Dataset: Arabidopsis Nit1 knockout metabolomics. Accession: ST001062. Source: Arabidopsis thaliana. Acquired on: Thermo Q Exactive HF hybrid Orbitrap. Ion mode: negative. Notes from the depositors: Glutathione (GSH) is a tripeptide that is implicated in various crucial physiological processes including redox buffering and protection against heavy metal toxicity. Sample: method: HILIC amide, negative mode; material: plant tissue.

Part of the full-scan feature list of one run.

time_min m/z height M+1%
7.22 71.0125 1.1e6 -
7.22 87.0075 2.5e5 -
7.23 464.0726 7.9e5 18
7.26 296.0988 4.4e5 12
7.26 283.0685 4.2e5 10
7.26 161.0446 2.7e6 -
7.26 255.0721 2.2e6 10
7.26 75.0074 8.9e5 1
7.26 146.9649 8.1e5 -
7.26 162.9390 5.8e5 -
7.26 129.9746 5.6e5 -
7.26 116.0341 4.1e5 -
7.27 215.1032 2.8e5 -
7.28 87.0075 7.4e5 -
7.29 259.0494 1.8e6 8
7.29 91.0024 1.6e6 -
7.29 209.0087 6.4e5 8
7.29 155.0089 4.3e5 -
7.29 111.0188 2.9e5 -
7.29 78.9846 2.7e5 -
7.30 71.0125 3.8e6 -
7.30 161.0446 3.6e6 -
7.30 158.0449 3.0e6 -
7.30 148.0427 2.2e6 -
7.30 142.9976 1.4e6 -
7.30 149.0445 1.3e6 -
7.30 338.1095 9.0e5 -
7.30 223.0644 8.4e5 8
7.30 174.0764 4.7e5 -
7.30 239.0196 4.1e5 -
7.30 340.1250 2.0e6 12
7.30 327.1298 9.5e5 15
7.30 344.1201 2.7e5 -
7.33 131.0338 1.9e6 -
7.33 111.0076 5.2e5 -
7.33 227.0194 3.8e5 -
7.33 142.9976 1.3e6 -
7.33 403.1250 4.4e5 18
7.33 219.0771 4.0e5 -
7.33 201.0875 3.0e5 -
7.33 384.0972 2.9e5 -
7.34 95.0126 4.3e5 -
7.36 565.1781 3.1e6 26
7.36 385.1143 2.1e6 20
7.36 114.0266 4.6e5 -
7.36 176.0015 4.5e5 -
7.36 469.0755 3.5e5 -
7.36 344.0991 3.2e5 19
7.37 131.0339 2.0e6 -
7.37 339.1121 3.8e5 -
7.39 179.0460 3.6e5 -
7.39 169.0399 2.8e5 -
7.40 85.0282 1.6e6 -
7.40 142.0499 1.5e6 9
7.40 322.1144 1.4e6 13
7.40 315.0724 1.2e6 -
7.40 471.1510 9.6e5 19
7.40 226.0354 3.9e5 -
7.40 179.0974 3.1e5 -
7.41 158.0449 2.8e6 -
7.41 142.9975 1.8e6 -
7.41 244.1189 1.2e6 11
7.41 233.0301 8.4e5 6
7.41 323.0802 5.1e5 -
7.41 115.9195 3.6e5 -
7.41 223.0245 3.5e5 -
7.41 553.1414 3.3e5 -
7.41 401.0759 2.9e5 -
7.41 208.0610 2.6e5 -
7.41 127.0389 2.6e5 -
7.41 218.0489 2.5e5 -
7.42 243.0550 2.3e6 29
7.42 216.0357 1.8e6 7
7.42 87.0075 1.7e6 -
7.42 179.0640 3.9e5 -
7.42 374.1123 2.8e5 19
7.42 102.0265 2.5e5 -
7.42 242.0659 2.5e5 -
7.43 85.0282 1.9e6 -
7.43 203.0556 1.5e6 6
7.43 91.0024 1.3e6 -
7.43 353.0728 3.6e5 -
7.43 403.1251 2.5e5 -
7.44 100.9324 1.5e6 -
7.44 95.0126 9.1e5 6
7.44 194.0486 8.5e5 -
7.44 154.9977 7.7e5 -
7.44 218.0330 5.7e5 20
7.44 370.0637 5.3e5 -
7.44 299.0985 4.5e5 -
7.44 356.1213 4.3e5 -
7.44 207.0294 3.6e5 -
7.44 97.0282 3.0e5 -
7.44 196.9464 2.9e5 -
7.44 264.9346 2.6e5 -
7.44 327.1298 2.6e5 -
7.45 149.0445 3.1e6 6
7.45 128.0343 2.7e6 -
7.45 87.0075 1.9e6 5
7.45 125.0233 7.2e5 -
7.45 60.5125 3.7e5 -
7.46 131.0339 3.2e6 6
7.46 173.0084 1.9e6 7
7.46 85.0282 1.6e6 7
7.46 91.0024 1.5e6 -
7.46 129.0182 1.1e6 -
7.46 367.1053 4.6e5 -
7.46 189.0591 4.3e5 -
7.46 83.0125 4.3e5 -
7.46 264.0726 3.7e5 -
7.46 337.1506 2.8e5 -
7.46 237.0437 2.5e5 -
7.46 315.0724 1.4e6 15
7.46 63.9912 3.4e5 -
7.48 193.0534 2.1e6 6
7.48 191.0191 1.1e6 5
7.48 99.0075 9.6e5 -
7.48 129.9747 8.6e5 -
7.48 383.0654 8.2e5 14
7.48 73.0282 4.7e5 -
7.48 165.0395 4.1e5 -
7.48 368.1200 3.9e5 -
7.48 144.9224 3.9e5 -
7.48 120.0371 3.1e5 -
7.48 160.0065 3.0e5 -
7.48 116.9274 2.8e5 -
7.49 313.1143 2.9e6 11
7.49 373.1178 1.3e6 13
7.49 100.9324 1.2e6 -
7.49 163.0239 8.2e5 -
7.49 202.0716 6.3e5 -
7.49 330.1044 4.1e5 -
7.49 256.0594 2.7e5 -
7.49 358.0994 1.1e6 -
7.49 341.1091 9.5e5 18
7.49 147.0652 3.6e5 -
7.51 283.0784 1.1e6 8
7.51 299.0774 8.5e5 12
7.51 144.0768 4.5e5 -
7.52 518.0445 4.4e5 14
7.52 534.0187 3.8e5 -
7.53 226.9961 1.2e6 6
7.53 236.0047 8.9e5 7
7.53 303.0360 3.0e5 -
7.54 363.1161 2.5e5 -
7.55 146.9649 1.8e6 -
7.55 272.0625 1.5e6 7
7.55 172.0607 7.9e5 9
7.55 352.1252 5.2e5 15
7.55 245.0433 4.3e5 -
7.55 359.0989 2.8e5 -
7.56 99.0075 7.3e5 -
7.56 115.0024 4.3e5 -
7.56 85.0282 5.9e5 -
7.59 248.9604 3.5e6 5
7.59 316.9479 2.3e6 6
7.59 180.9722 1.9e6 -
7.59 384.9356 1.2e6 6
7.59 452.9230 8.6e5 -
7.59 520.9106 6.1e5 6
7.59 588.8984 4.6e5 -
7.59 346.0192 4.3e5 -
7.59 384.0795 3.8e5 -
7.60 504.0291 1.7e6 17
7.60 278.0316 1.4e6 -
7.60 572.0165 3.5e5 -
7.60 338.0740 3.4e5 -
7.60 332.9819 2.4e5 -
7.61 116.0705 1.1e6 9
7.62 131.0338 2.5e6 -
7.62 243.0121 7.0e5 6
7.62 87.0075 1.6e6 -
7.62 196.0221 1.1e6 -
7.62 184.0583 5.5e5 -
7.62 231.0483 3.9e5 -
7.62 182.0428 3.2e5 -
7.62 227.0769 2.5e5 -
7.63 343.1246 2.7e6 -
7.63 217.0327 2.3e6 -
7.63 181.0710 2.1e6 5
7.63 297.1191 2.0e6 15
7.63 85.0282 1.2e6 -
7.63 296.1351 1.2e6 12
7.63 182.9904 1.2e6 -
7.63 309.1127 1.1e6 -
7.63 95.0126 7.0e5 -
7.63 120.0371 5.5e5 14
7.63 390.0537 5.2e5 -
7.63 167.0201 4.5e5 -
7.63 149.0354 4.4e5 -
7.63 341.1090 4.4e5 -
7.63 83.0125 4.1e5 -
7.63 223.0279 3.9e5 -
7.64 106.9796 1.1e6 -
7.64 146.0448 1.0e6 -
7.64 125.0233 6.3e5 -
7.64 294.1196 7.7e5 -
7.65 323.1348 3.6e6 12
7.65 168.0327 2.6e6 -
7.65 133.0656 1.8e6 -
7.65 133.0495 1.7e6 -
7.65 91.0024 1.6e6 -
7.65 422.0258 1.5e6 10
7.65 172.0971 1.2e6 -
7.65 313.1303 1.1e6 -
7.65 326.1095 9.1e5 -
7.65 173.0446 7.7e5 -
7.65 304.0675 7.1e5 8
7.65 142.0498 6.7e5 -
7.65 114.0548 5.6e5 -
7.65 344.1280 4.7e5 -
7.65 73.0281 4.5e5 -
7.65 376.0381 4.2e5 -
7.65 219.0506 3.9e5 -
7.65 204.0872 3.9e5 -
7.65 301.0599 3.6e5 -
7.65 361.0673 3.5e5 27
7.65 193.0533 3.0e5 -
7.65 426.1620 2.8e5 -
7.65 277.0544 2.8e5 -
7.65 309.0648 2.7e5 -
7.65 148.5452 2.5e5 -
7.66 221.0486 3.4e6 8
7.66 188.0558 2.9e6 10
7.66 129.0182 2.3e6 3
7.66 87.0075 2.2e6 -
7.66 195.0327 1.6e6 -
7.66 193.0347 1.4e6 -
7.66 160.0606 1.4e6 -
7.66 193.0710 1.0e6 -
7.66 174.0162 8.9e5 -
7.66 145.0132 8.5e5 -
7.66 447.1722 8.1e5 12
7.66 293.0993 6.7e5 -
7.66 177.0759 6.6e5 -
7.66 194.0485 4.5e5 -
7.66 401.1124 3.6e5 -
7.66 132.0290 3.6e5 -
7.66 201.0011 3.5e5 -
7.66 102.0184 3.1e5 -
7.66 255.0722 3.1e5 -
7.66 151.2913 2.5e5 -
7.67 295.0670 1.4e6 -
7.67 325.0776 7.3e5 -
7.67 238.0354 6.5e5 -
7.67 122.0236 4.9e5 -
7.67 216.0509 2.7e5 -
7.67 185.0213 3.9e6 -
7.67 143.0340 2.9e6 -
7.67 215.0323 2.2e6 -
7.67 253.0565 1.1e6 -
7.67 158.0451 8.4e5 -
7.67 144.0293 8.2e5 -
7.67 360.1137 7.4e5 -
7.67 120.9953 6.4e5 -
7.67 217.0291 5.8e5 -
7.67 403.1461 4.1e5 -
7.67 132.9848 3.9e5 -
7.67 365.0855 3.6e5 -
7.67 117.0181 3.6e5 -
7.67 260.0025 3.5e5 -
7.67 126.0186 2.9e5 -
7.68 115.0027 4.1e6 -
7.68 315.0935 3.0e6 11
7.68 191.0190 2.8e6 8
7.68 338.1095 2.2e6 18
7.68 177.0397 1.8e6 7
7.68 72.9918 1.6e6 -
7.68 283.0672 1.2e6 -
7.68 299.0983 1.2e6 -
7.68 239.0593 1.2e6 9
7.68 373.1354 9.7e5 -
7.68 189.9963 7.6e5 -
7.68 165.0394 5.4e5 -
7.68 395.0961 5.1e5 -
7.68 321.0811 5.1e5 -
7.68 341.0725 4.4e5 -
7.68 239.0771 3.9e5 -
7.68 253.0930 3.8e5 -
7.68 159.0291 3.7e5 -
7.68 129.9746 3.7e5 -
7.68 510.1916 3.5e5 -
7.68 371.1196 2.8e5 -
7.69 234.0229 1.9e6 11
7.69 162.0399 1.6e6 -
7.69 245.0433 1.6e6 -
7.69 389.1303 1.1e6 -
7.69 467.1675 5.8e5 32
7.69 254.0153 5.3e5 -
7.69 233.0797 4.7e5 -
7.69 247.0402 4.5e5 -
7.69 201.0874 4.5e5 -
7.69 316.0883 3.7e5 -
7.69 351.1563 3.1e5 -
7.69 248.0386 2.6e5 -
7.70 146.9650 2.2e6 -
7.70 302.0731 1.8e6 -
7.70 309.0466 6.3e5 -
7.70 222.9833 3.6e5 -
7.70 133.0058 3.3e5 -
7.70 133.0412 7.5e5 -
7.71 91.0024 1.9e6 -
7.71 267.0546 1.0e6 9
7.71 133.0071 1.0e6 -
7.71 132.9854 9.2e5 -
7.71 133.0082 8.7e5 -
7.71 133.0186 8.5e5 -
7.71 382.1008 7.5e5 -
7.71 403.0520 3.1e5 -
7.71 133.0037 2.8e5 -
7.72 132.0656 1.1e6 6
7.72 133.0396 5.9e5 -
7.73 217.9915 1.8e6 6
7.73 112.9845 1.5e6 -
7.73 309.1193 1.2e6 13
7.73 500.1417 3.1e5 24
7.74 289.0179 7.7e5 10
7.74 154.9977 5.2e5 -
7.74 203.0668 4.4e5 -
7.75 260.0235 6.1e5 13
7.75 215.0193 2.9e5 -
7.76 119.0339 4.9e5 -
7.76 152.9949 2.9e5 -
7.76 304.0675 2.5e5 -
7.77 91.0024 1.8e6 3
7.77 176.0015 2.5e5 -
7.78 128.0344 1.6e6 -
7.78 103.0025 6.8e5 -
7.79 119.0338 3.1e6 5
7.79 205.0349 2.6e6 7
7.79 133.0155 1.5e6 -
7.79 88.0391 1.3e6 -
7.79 132.9857 6.5e5 -
7.79 135.0287 6.3e5 -
7.79 349.0890 5.2e5 -
7.79 380.0836 3.0e5 -
7.79 250.0721 2.7e5 -
7.80 91.0025 1.7e6 -
7.81 252.0548 2.9e5 -
7.82 130.0500 6.1e5 -
7.82 287.0345 3.4e5 -
7.82 261.0730 3.0e5 -
7.83 89.0231 9.5e5 -
7.83 343.1247 5.6e5 11
7.83 162.0221 4.4e5 -
7.83 297.1192 3.4e5 -
7.84 101.0232 6.1e5 -
7.84 360.1151 5.2e5 12
7.84 314.0884 2.9e5 -
7.84 374.0942 2.8e5 -
7.84 133.0492 5.6e5 -
7.85 193.0348 3.5e5 -
7.85 254.0670 3.2e5 -
7.86 119.0338 8.8e5 -
7.87 175.0604 2.1e6 8
7.87 133.0493 1.2e6 7
7.87 173.0084 8.0e5 -
7.87 174.0400 2.7e6 6
7.87 101.0232 5.6e5 -
7.87 353.0993 4.1e5 18
7.88 237.0913 4.9e5 -
7.88 506.1521 3.5e5 21
7.88 523.1422 2.7e5 28
7.90 337.0779 8.0e5 10
7.90 133.0073 6.5e5 -
7.90 132.9843 5.9e5 3
7.90 281.0879 5.6e5 12
7.90 245.1142 3.9e5 -
7.90 337.0446 3.7e5 -
7.90 344.0835 3.6e5 -
7.91 91.0024 1.8e6 -
7.91 201.0511 5.4e5 4
7.91 155.0453 3.3e5 -
7.91 486.1585 2.5e5 -
7.94 159.0766 1.2e6 -
7.94 144.0293 5.9e5 -
7.95 88.0391 1.2e6 -
7.95 329.0882 2.6e5 -
7.96 179.0012 2.7e6 6
7.96 252.0547 1.2e6 -
7.96 119.0338 5.7e5 -
7.96 132.5924 4.1e5 -
7.96 133.4358 3.8e5 -
7.96 246.0077 3.2e5 -
7.96 173.0083 2.6e5 -
7.97 163.0603 3.5e6 7
7.97 207.0506 3.2e6 8
7.97 174.0400 2.7e6 6
7.97 89.0231 2.2e6 5
7.97 71.0125 1.8e6 -
7.97 146.9649 1.4e6 -
7.97 193.0711 1.2e6 6
7.97 294.0445 1.2e6 6
7.97 188.0558 1.1e6 10
7.97 419.1410 9.8e5 -
7.97 91.0579 9.6e5 -
7.97 111.0188 7.6e5 -
7.97 237.0433 5.7e5 -
7.97 117.0181 5.6e5 -
7.97 105.0181 5.5e5 -
